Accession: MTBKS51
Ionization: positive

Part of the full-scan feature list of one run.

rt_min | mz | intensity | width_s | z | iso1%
14.85 | 582.570 | 5.2e1 | 4 | - | -
14.85 | 411.357 | 4.6e1 | 7 | - | -
14.85 | 623.614 | 4.1e1 | 14 | - | -
14.86 | 453.418 | 7.9e1 | 8 | - | -
14.86 | 448.388 | 5.9e1 | 7 | - | -
14.86 | 537.500 | 5.7e1 | 3 | - | -
14.86 | 626.539 | 3.1e1 | 7 | - | -
14.87 | 544.471 | 7.7e1 | 18 | - | -
14.87 | 533.476 | 6.4e1 | 2 | - | -
14.87 | 549.498 | 6.4e1 | 6 | - | -
14.87 | 634.616 | 6.0e1 | 3 | - | -
14.87 | 529.434 | 5.3e1 | 5 | - | -
14.87 | 460.378 | 4.0e1 | 5 | - | -
14.87 | 449.382 | 3.6e1 | 3 | - | -
14.87 | 524.501 | 1.3e2 | 13 | - | -
14.87 | 442.432 | 9.8e1 | 49 | - | -
14.87 | 658.502 | 8.2e1 | 6 | - | -
14.87 | 568.561 | 6.3e1 | 3 | - | -
14.87 | 445.317 | 5.8e1 | 7 | - | -
14.87 | 648.623 | 5.8e1 | 6 | - | -
14.88 | 592.564 | 1.0e2 | 8 | - | -
14.88 | 283.280 | 8.1e1 | 9 | - | -
14.88 | 610.600 | 6.8e1 | 8 | - | -
14.88 | 622.609 | 6.7e1 | 4 | - | -
14.88 | 582.581 | 6.0e1 | 5 | 1 | 45
14.88 | 434.369 | 4.9e1 | 5 | - | -
14.88 | 567.553 | 4.7e1 | 3 | - | -
14.88 | 644.596 | 4.5e1 | 7 | - | -
14.88 | 601.512 | 4.5e1 | 5 | - | -
14.88 | 597.473 | 3.6e1 | 4 | - | -
14.88 | 141.957 | 3.4e1 | 7 | - | -
14.89 | 560.508 | 8.1e1 | 14 | - | -
14.89 | 554.555 | 6.3e1 | 5 | - | -
14.89 | 790.560 | 4.0e1 | 6 | - | -
14.90 | 464.416 | 1.5e2 | 20 | - | -
14.90 | 514.423 | 6.2e1 | 7 | - | -
14.90 | 437.378 | 5.0e1 | 21 | - | -
14.90 | 559.489 | 4.9e1 | 9 | - | -
14.90 | 531.466 | 4.7e1 | 4 | - | -
14.90 | 435.362 | 4.4e1 | 3 | - | -
14.90 | 100.013 | 3.6e1 | 3 | - | -
14.90 | 633.592 | 3.5e1 | 3 | - | -
14.90 | 703.521 | 3.1e1 | 5 | - | -
14.91 | 536.506 | 1.4e2 | 21 | - | -
14.91 | 460.387 | 5.7e1 | 5 | - | -
14.91 | 593.567 | 5.6e1 | 15 | - | -
14.91 | 660.631 | 4.9e1 | 4 | - | -
14.91 | 541.431 | 4.4e1 | 7 | - | -
14.91 | 603.558 | 4.4e1 | 4 | - | -
14.91 | 414.405 | 4.3e1 | 3 | - | -
14.91 | 286.904 | 4.1e1 | 10 | - | -
14.91 | 458.366 | 3.4e1 | 5 | - | -
14.92 | 542.439 | 9.0e1 | 3 | - | -
14.92 | 565.541 | 6.5e1 | 15 | - | -
14.92 | 428.416 | 6.3e1 | 37 | - | -
14.92 | 650.638 | 5.6e1 | 5 | - | -
14.92 | 644.580 | 5.0e1 | 3 | 1 | 56
14.92 | 503.419 | 4.8e1 | 4 | - | -
14.92 | 401.287 | 4.2e1 | 6 | - | -
14.92 | 411.365 | 3.9e1 | 4 | - | -
14.92 | 647.622 | 3.7e1 | 5 | - | -
14.92 | 158.968 | 3.6e1 | 15 | - | -
14.92 | 241.889 | 3.5e1 | 6 | - | -
14.92 | 472.379 | 3.2e1 | 5 | - | -
14.93 | 283.283 | 8.7e1 | 3 | - | -
14.93 | 469.451 | 8.1e1 | 4 | - | -
14.93 | 477.414 | 8.0e1 | 21 | - | -
14.93 | 401.281 | 5.3e1 | 7 | - | -
14.93 | 515.427 | 4.1e1 | 11 | - | -
14.93 | 407.333 | 3.2e1 | 13 | - | -
14.93 | 540.435 | 6.0e1 | 5 | - | -
14.93 | 485.486 | 3.8e1 | 8 | - | -
14.94 | 614.499 | 1.3e2 | 6 | - | -
14.94 | 444.442 | 3.9e1 | 6 | - | -
14.94 | 397.349 | 3.4e1 | 5 | - | -
14.94 | 256.919 | 3.0e1 | 5 | - | -
14.95 | 493.447 | 1.1e2 | 22 | - | -
14.95 | 580.567 | 1.0e2 | 3 | - | -
14.95 | 561.505 | 6.9e1 | 9 | - | -
14.95 | 579.553 | 5.3e1 | 10 | - | -
14.95 | 603.541 | 4.4e1 | 6 | - | -
14.95 | 419.332 | 3.8e1 | 8 | - | -
14.96 | 572.472 | 1.2e2 | 3 | - | -
14.96 | 590.549 | 1.0e2 | 13 | - | -
14.96 | 568.571 | 6.8e1 | 4 | - | -
14.96 | 503.428 | 6.3e1 | 20 | - | -
14.96 | 511.384 | 3.3e1 | 4 | - | -
14.97 | 622.599 | 7.2e1 | 6 | - | -
14.97 | 451.392 | 5.7e1 | 5 | - | -
14.97 | 612.523 | 5.4e1 | 7 | - | -
14.97 | 443.326 | 4.4e1 | 4 | - | -
14.97 | 676.655 | 3.9e1 | 2 | - | -
14.98 | 462.401 | 8.3e1 | 4 | - | -
14.98 | 529.424 | 7.7e1 | 7 | - | -
14.98 | 553.541 | 6.2e1 | 6 | - | -
14.98 | 513.407 | 4.9e1 | 10 | - | -
14.98 | 615.468 | 4.6e1 | 6 | - | -
14.98 | 460.379 | 4.5e1 | 4 | - | -
14.98 | 581.570 | 4.5e1 | 6 | - | -
14.98 | 629.544 | 3.4e1 | 3 | - | -
14.98 | 291.249 | 3.3e1 | 8 | - | -
14.98 | 562.517 | 1.3e2 | 9 | - | -
14.98 | 410.352 | 1.1e2 | 38 | - | -
14.98 | 594.577 | 1.1e2 | 23 | - | -
14.98 | 491.434 | 8.4e1 | 21 | - | -
14.98 | 514.435 | 8.1e1 | 4 | - | -
14.98 | 525.512 | 6.0e1 | 6 | - | -
14.98 | 609.597 | 5.1e1 | 8 | - | -
14.98 | 382.339 | 3.0e1 | 2 | - | -
14.99 | 610.608 | 7.6e1 | 8 | - | -
14.99 | 626.553 | 4.7e1 | 10 | - | -
14.99 | 447.359 | 4.6e1 | 11 | - | -
14.99 | 457.455 | 4.5e1 | 4 | - | -
14.99 | 283.281 | 4.2e1 | 7 | - | -
14.99 | 582.482 | 4.2e1 | 4 | - | -
14.99 | 597.605 | 3.9e1 | 4 | - | -
14.99 | 458.364 | 3.9e1 | 6 | - | -
14.99 | 149.955 | 3.6e1 | 6 | - | -
14.99 | 645.599 | 3.2e1 | 4 | - | -
15.00 | 450.403 | 1.0e2 | 9 | - | -
15.00 | 634.605 | 8.4e1 | 10 | 1 | 57
15.00 | 531.456 | 8.1e1 | 8 | - | -
15.00 | 622.608 | 7.7e1 | 5 | - | -
15.00 | 411.355 | 5.4e1 | 5 | - | -
15.00 | 499.397 | 4.6e1 | 8 | - | -
15.00 | 398.371 | 4.4e1 | 5 | - | -
15.00 | 414.403 | 4.0e1 | 4 | - | -
15.00 | 633.598 | 3.8e1 | 4 | - | -
15.00 | 688.653 | 3.5e1 | 7 | - | -
15.01 | 479.433 | 1.2e2 | 18 | - | -
15.01 | 608.590 | 9.6e1 | 16 | - | -
15.01 | 540.541 | 8.9e1 | 5 | - | -
15.01 | 533.478 | 8.8e1 | 6 | - | -
15.01 | 453.410 | 8.5e1 | 22 | - | -
15.01 | 549.506 | 8.0e1 | 10 | - | -
15.01 | 335.269 | 5.5e1 | 7 | - | -
15.01 | 603.550 | 5.3e1 | 3 | - | -
15.01 | 421.346 | 5.1e1 | 12 | - | -
15.01 | 380.326 | 5.0e1 | 9 | - | -
15.01 | 174.961 | 3.9e1 | 13 | - | -
15.01 | 747.538 | 3.5e1 | 8 | - | -
15.02 | 479.426 | 9.0e1 | 5 | - | -
15.02 | 554.555 | 8.0e1 | 4 | - | -
15.02 | 474.397 | 7.4e1 | 22 | - | -
15.02 | 591.559 | 5.8e1 | 5 | - | -
15.02 | 463.392 | 5.5e1 | 6 | - | -
15.02 | 658.612 | 4.3e1 | 6 | - | -
15.02 | 684.598 | 4.1e1 | 4 | - | -
15.03 | 502.430 | 1.1e2 | 30 | - | -
15.03 | 623.601 | 5.9e1 | 7 | - | -
15.03 | 581.563 | 5.4e1 | 9 | - | -
15.04 | 622.617 | 7.7e1 | 3 | - | -
15.04 | 503.432 | 6.7e1 | 5 | - | -
15.04 | 463.401 | 5.8e1 | 23 | - | -
15.04 | 638.637 | 4.9e1 | 5 | - | -
15.04 | 397.343 | 3.5e1 | 7 | - | -
15.04 | 616.562 | 8.6e1 | 6 | - | -
15.04 | 584.487 | 8.3e1 | 8 | - | -
15.04 | 284.912 | 7.9e1 | 15 | 1 | 32
15.04 | 565.529 | 7.5e1 | 4 | - | -
15.04 | 401.284 | 5.2e1 | 5 | - | -
15.04 | 425.371 | 4.7e1 | 9 | - | -
15.04 | 659.485 | 3.3e1 | 11 | - | -
15.04 | 500.501 | 3.2e1 | 7 | - | -
15.04 | 670.609 | 3.2e1 | 5 | - | -
15.04 | 760.548 | 3.0e1 | 8 | - | -
15.05 | 614.489 | 1.4e2 | 8 | - | -
15.05 | 560.501 | 1.2e2 | 8 | - | -
15.05 | 498.484 | 1.1e2 | 9 | - | -
15.05 | 465.413 | 1.1e2 | 26 | - | -
15.05 | 486.396 | 6.0e1 | 4 | - | -
15.05 | 420.357 | 5.1e1 | 6 | - | -
15.05 | 494.802 | 4.3e1 | 10 | - | -
15.05 | 647.609 | 3.7e1 | 7 | - | -
15.05 | 668.576 | 3.3e1 | 4 | - | -
15.06 | 542.449 | 1.3e2 | 9 | 1 | 44
15.06 | 526.420 | 1.2e2 | 5 | - | -
15.06 | 525.502 | 7.3e1 | 4 | - | -
15.06 | 746.550 | 6.3e1 | 7 | - | -
15.06 | 659.496 | 3.8e1 | 5 | - | -
15.06 | 625.636 | 3.6e1 | 8 | - | -
15.06 | 458.464 | 3.2e1 | 5 | - | -
15.06 | 114.017 | 3.1e1 | 11 | - | -
15.07 | 519.462 | 1.1e2 | 18 | - | -
15.07 | 526.527 | 7.3e1 | 11 | 1 | 52
15.07 | 439.393 | 6.9e1 | 15 | - | -
15.07 | 487.382 | 6.2e1 | 4 | - | -
15.07 | 471.457 | 5.7e1 | 7 | - | -
15.07 | 616.448 | 4.1e1 | 9 | 1 | 62
15.07 | 660.484 | 3.8e1 | 9 | - | -
15.08 | 566.546 | 1.5e2 | 5 | - | -
15.08 | 512.511 | 9.8e1 | 3 | - | -
15.08 | 597.603 | 6.0e1 | 4 | - | -
15.08 | 412.377 | 5.5e1 | 12 | - | -
15.08 | 642.573 | 4.9e1 | 5 | - | -
15.08 | 489.418 | 4.8e1 | 5 | - | -
15.08 | 414.400 | 4.5e1 | 7 | - | -
15.09 | 658.506 | 8.5e1 | 3 | - | -
15.09 | 561.504 | 6.4e1 | 4 | - | -
15.09 | 582.479 | 4.3e1 | 3 | - | -
15.09 | 664.648 | 5.9e1 | 5 | - | -
15.09 | 555.560 | 4.9e1 | 6 | - | -
15.09 | 515.422 | 4.4e1 | 5 | - | -
15.09 | 678.206 | 4.1e1 | 2 | - | -
15.09 | 472.385 | 3.9e1 | 10 | - | -
15.10 | 580.564 | 1.3e2 | 9 | - | -
15.10 | 746.537 | 6.9e1 | 8 | - | -
15.10 | 142.994 | 6.4e1 | 18 | - | -
15.10 | 599.500 | 5.9e1 | 4 | - | -
15.10 | 541.538 | 4.7e1 | 7 | - | -
15.10 | 256.914 | 4.5e1 | 9 | - | -
15.10 | 686.622 | 4.3e1 | 4 | - | -
15.10 | 398.357 | 4.1e1 | 7 | - | -
15.10 | 241.882 | 3.9e1 | 5 | - | -
15.10 | 677.172 | 3.2e1 | 7 | - | -
15.10 | 308.290 | 3.1e1 | 4 | - | -
15.11 | 442.434 | 9.4e1 | 5 | - | -
15.11 | 100.014 | 8.0e1 | 14 | - | -
15.11 | 451.398 | 6.9e1 | 4 | - | -
15.11 | 435.360 | 5.2e1 | 5 | - | -
15.11 | 499.389 | 4.8e1 | 7 | - | -
15.11 | 270.281 | 3.8e1 | 32 | - | -
15.11 | 283.284 | 3.1e1 | 7 | - | -
15.11 | 149.952 | 3.1e1 | 7 | - | -
15.12 | 410.355 | 1.1e2 | 8 | - | -
15.12 | 702.522 | 8.1e1 | 5 | - | -
15.12 | 628.545 | 7.9e1 | 5 | - | -
15.12 | 624.629 | 7.1e1 | 4 | - | -
15.12 | 692.687 | 3.5e1 | 4 | - | -
15.13 | 502.434 | 1.2e2 | 4 | - | -
15.13 | 600.514 | 1.0e2 | 2 | - | -
15.13 | 503.423 | 8.3e1 | 3 | - | -
15.13 | 603.553 | 7.0e1 | 9 | - | -
15.13 | 445.319 | 6.6e1 | 9 | - | -
15.13 | 380.321 | 6.5e1 | 2 | - | -
15.13 | 650.630 | 6.1e1 | 6 | - | -
15.13 | 674.628 | 6.0e1 | 3 | - | -
15.13 | 597.591 | 5.5e1 | 5 | - | -
15.13 | 760.560 | 5.4e1 | 14 | - | -
15.13 | 485.370 | 5.4e1 | 7 | - | -
15.13 | 501.411 | 5.2e1 | 9 | - | -
15.13 | 638.634 | 5.1e1 | 4 | - | -
15.13 | 313.905 | 4.9e1 | 18 | - | -
15.13 | 407.333 | 3.8e1 | 11 | - | -
15.13 | 393.318 | 3.2e1 | 5 | - | -
15.14 | 493.447 | 1.2e2 | 10 | - | -
15.14 | 424.372 | 1.2e2 | 18 | - | -
15.14 | 547.487 | 9.7e1 | 4 | - | -
15.14 | 512.403 | 7.5e1 | 8 | - | -
15.14 | 335.269 | 6.1e1 | 4 | - | -
15.14 | 245.884 | 5.8e1 | 12 | - | -
15.14 | 453.780 | 4.5e1 | 17 | - | -
15.14 | 513.512 | 4.5e1 | 2 | - | -
15.14 | 486.500 | 4.2e1 | 8 | - | -
15.14 | 682.585 | 3.5e1 | 5 | - | -
15.15 | 604.568 | 1.3e2 | 7 | - | -
15.15 | 610.614 | 8.2e1 | 10 | - | -
15.15 | 543.443 | 5.8e1 | 3 | - | -
15.15 | 286.904 | 5.2e1 | 11 | - | -
15.15 | 668.594 | 4.7e1 | 5 | - | -
15.15 | 400.380 | 3.9e1 | 3 | - | -
15.15 | 598.503 | 1.1e2 | 3 | - | -
15.15 | 584.476 | 9.5e1 | 7 | - | -
15.15 | 141.961 | 8.5e1 | 7 | - | -
15.15 | 145.961 | 7.9e1 | 5 | - | -
15.15 | 581.560 | 7.3e1 | 5 | - | -
15.15 | 589.541 | 6.2e1 | 4 | - | -
15.15 | 528.544 | 4.5e1 | 4 | - | -
15.15 | 111.327 | 4.5e1 | 27 | - | -
15.15 | 672.625 | 4.5e1 | 4 | - | -
15.15 | 158.968 | 4.4e1 | 13 | - | -
15.16 | 488.413 | 9.2e1 | 14 | - | -
15.16 | 702.512 | 9.2e1 | 21 | - | -
15.16 | 646.610 | 8.7e1 | 11 | - | -
15.16 | 383.216 | 4.9e1 | 5 | - | -
15.16 | 613.537 | 4.7e1 | 7 | - | -
15.16 | 672.509 | 4.6e1 | 4 | - | -
15.17 | 467.425 | 1.1e2 | 11 | - | -
15.17 | 563.521 | 1.0e2 | 18 | - | -
15.17 | 660.624 | 7.4e1 | 8 | 1 | 47
15.17 | 559.490 | 7.3e1 | 11 | - | -
15.17 | 485.383 | 5.8e1 | 8 | - | -
15.17 | 449.376 | 5.5e1 | 11 | - | -
15.17 | 433.344 | 5.3e1 | 16 | - | -
15.17 | 357.258 | 4.5e1 | 13 | - | -
15.17 | 409.348 | 4.4e1 | 10 | - | -
15.17 | 406.341 | 4.1e1 | 9 | - | -
15.17 | 704.681 | 3.3e1 | 16 | - | -
15.17 | 659.614 | 3.1e1 | 4 | - | -
15.17 | 224.992 | 3.1e1 | 13 | - | -
15.18 | 588.533 | 1.2e2 | 9 | - | -
15.18 | 540.531 | 1.2e2 | 10 | - | -
15.18 | 165.992 | 5.8e1 | 15 | - | -
15.18 | 391.290 | 4.5e1 | 8 | - | -
15.18 | 535.235 | 3.9e1 | 6 | - | -
15.18 | 137.967 | 3.3e1 | 31 | - | -
15.19 | 481.452 | 1.4e2 | 6 | - | -
15.19 | 526.425 | 1.2e2 | 10 | - | -
15.19 | 658.501 | 9.6e1 | 3 | - | -
15.19 | 599.505 | 6.9e1 | 4 | - | -
15.19 | 747.551 | 4.4e1 | 11 | - | -
15.19 | 644.465 | 3.2e1 | 4 | - | -
15.20 | 456.446 | 1.4e2 | 34 | - | -
15.20 | 542.444 | 1.3e2 | 8 | - | -
15.20 | 582.577 | 1.0e2 | 17 | 1 | 44
15.20 | 565.533 | 1.0e2 | 8 | - | -
15.20 | 591.547 | 8.7e1 | 5 | - | -
15.20 | 567.553 | 8.5e1 | 14 | - | -
15.20 | 489.419 | 6.5e1 | 5 | - | -
15.20 | 441.425 | 5.0e1 | 6 | - | -
15.20 | 527.519 | 4.8e1 | 4 | - | -
15.20 | 703.523 | 4.5e1 | 6 | - | -
15.20 | 438.394 | 1.4e2 | 9 | 1 | 44
15.20 | 112.520 | 1.3e2 | 48 | - | -
15.20 | 479.428 | 1.0e2 | 3 | - | -
15.20 | 445.328 | 8.5e1 | 6 | - | -
15.20 | 477.414 | 8.3e1 | 18 | - | -
15.20 | 503.430 | 7.2e1 | 6 | - | -
15.20 | 111.280 | 5.7e1 | 25 | - | -
15.20 | 617.557 | 5.7e1 | 10 | - | -
15.20 | 447.352 | 5.6e1 | 5 | - | -
15.20 | 409.354 | 4.1e1 | 8 | - | -
15.20 | 174.966 | 3.9e1 | 5 | - | -
15.20 | 381.207 | 3.6e1 | 8 | - | -
15.21 | 424.373 | 1.1e2 | 3 | - | -
15.21 | 559.495 | 8.2e1 | 3 | - | -
15.21 | 624.624 | 7.9e1 | 5 | - | -
15.21 | 335.276 | 7.0e1 | 16 | - | -
15.21 | 421.349 | 5.9e1 | 3 | - | -
15.21 | 156.993 | 5.7e1 | 26 | - | -
15.21 | 643.568 | 5.5e1 | 5 | - | -
15.21 | 291.247 | 4.2e1 | 4 | - | -
15.21 | 678.660 | 4.1e1 | 5 | - | -
15.21 | 542.559 | 3.9e1 | 6 | - | -
15.21 | 663.459 | 3.4e1 | 5 | - | -
15.21 | 605.421 | 3.1e1 | 4 | - | -
15.22 | 556.459 | 1.4e2 | 16 | - | -
15.22 | 636.626 | 1.1e2 | 21 | - | -
15.22 | 491.433 | 9.5e1 | 3 | - | -
15.22 | 684.616 | 7.0e1 | 4 | - | -
15.22 | 380.326 | 6.9e1 | 7 | - | -
15.22 | 383.211 | 5.9e1 | 9 | - | -
15.22 | 647.616 | 5.4e1 | 12 | - | -
15.22 | 414.400 | 4.8e1 | 5 | - | -
15.22 | 379.304 | 4.8e1 | 13 | - | -
15.22 | 627.554 | 4.4e1 | 4 | - | -
15.22 | 241.887 | 4.4e1 | 13 | - | -
15.22 | 183.965 | 3.5e1 | 6 | - | -
15.22 | 384.354 | 3.3e1 | 4 | - | -
15.23 | 113.018 | 1.3e2 | 47 | - | -
15.23 | 243.884 | 1.3e2 | 28 | - | -
15.23 | 469.449 | 1.1e2 | 10 | - | -
15.23 | 557.468 | 9.0e1 | 5 | - | -
15.23 | 581.568 | 8.9e1 | 11 | - | -
15.23 | 514.424 | 8.1e1 | 6 | - | -
15.23 | 644.595 | 7.7e1 | 17 | - | -
15.23 | 512.396 | 7.6e1 | 5 | - | -
15.23 | 716.540 | 7.2e1 | 4 | 1 | 54
15.23 | 640.556 | 7.0e1 | 6 | - | -
15.23 | 650.640 | 6.9e1 | 6 | - | -
15.23 | 515.422 | 6.1e1 | 10 | - | -
15.23 | 494.799 | 5.3e1 | 5 | - | -
15.23 | 569.571 | 4.7e1 | 4 | - | -
15.24 | 479.433 | 1.1e2 | 3 | - | -
15.24 | 465.406 | 9.8e1 | 16 | - | -
15.24 | 498.389 | 9.3e1 | 15 | - | -
15.24 | 557.460 | 8.6e1 | 6 | - | -
15.24 | 617.574 | 7.2e1 | 10 | - | -
15.24 | 501.405 | 5.6e1 | 5 | - | -
15.24 | 673.526 | 3.8e1 | 5 | - | -
15.25 | 614.554 | 6.9e1 | 4 | - | -
15.25 | 486.491 | 4.8e1 | 8 | - | -
15.25 | 256.910 | 4.1e1 | 5 | - | -
15.25 | 672.633 | 4.0e1 | 4 | - | -
15.25 | 556.577 | 3.9e1 | 6 | - | -
15.26 | 525.506 | 1.2e2 | 10 | - | -
15.26 | 458.461 | 4.5e1 | 6 | - | -
15.26 | 284.911 | 1.1e2 | 34 | 1 | 20
15.26 | 598.503 | 9.4e1 | 3 | - | -
15.26 | 115.967 | 8.5e1 | 46 | - | -
15.26 | 145.957 | 7.9e1 | 33 | - | -
15.26 | 658.607 | 7.6e1 | 9 | - | -
15.26 | 282.280 | 7.3e1 | 9 | - | -
15.26 | 603.544 | 6.5e1 | 8 | - | -
15.26 | 461.374 | 6.1e1 | 8 | - | -
15.26 | 670.584 | 6.0e1 | 8 | - | -
15.26 | 472.376 | 5.6e1 | 5 | - | -
15.26 | 409.349 | 4.9e1 | 4 | - | -
15.26 | 117.963 | 4.1e1 | 37 | - | -
15.26 | 256.266 | 3.7e1 | 7 | - | -
15.26 | 639.655 | 3.6e1 | 12 | - | -
15.26 | 788.587 | 3.2e1 | 6 | - | -
15.26 | 354.285 | 3.1e1 | 4 | - | -
15.27 | 507.460 | 1.5e2 | 5 | - | -
15.27 | 702.523 | 9.8e1 | 12 | - | -
15.27 | 612.536 | 9.6e1 | 11 | - | -
15.27 | 454.359 | 9.6e1 | 17 | - | -
15.27 | 543.456 | 8.6e1 | 10 | - | -
15.27 | 554.456 | 8.3e1 | 3 | - | -
15.27 | 445.318 | 8.0e1 | 3 | - | -
